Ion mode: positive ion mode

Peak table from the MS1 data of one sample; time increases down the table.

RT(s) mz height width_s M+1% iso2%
1157 186.958 3.6e1 3 - -
1157 131.958 5.1e0 4 - -
1157 183.968 5.1e0 4 - -
1158 151.083 2.0e0 4 - -
1159 454.767 5.1e0 4 - -
1160 139.963 1.5e1 4 - -
1161 115.963 1.1e1 4 - -
1161 159.966 1.7e1 12 - -
1161 125.964 3.0e0 7 - -
1162 146.939 1.9e1 4 - -
1162 263.866 1.5e1 3 - -
1162 105.955 8.1e0 5 - -
1162 157.999 6.5e0 5 - -
1162 298.090 2.0e0 4 - -
1163 379.836 3.0e0 4 - -
1165 153.947 6.1e0 3 - -
1165 391.783 5.1e0 4 - -
1165 105.935 3.0e0 5 - -
1165 154.962 9.1e0 5 - -
1165 163.092 4.1e0 4 - -
1166 142.961 1.8e1 8 - -
1166 156.974 7.1e0 3 - -
1166 137.972 4.1e0 5 - -
1167 281.069 3.0e0 6 - -
1167 149.051 2.0e0 4 - -
1168 114.970 1.1e1 5 - -
1168 131.975 4.1e0 4 - -
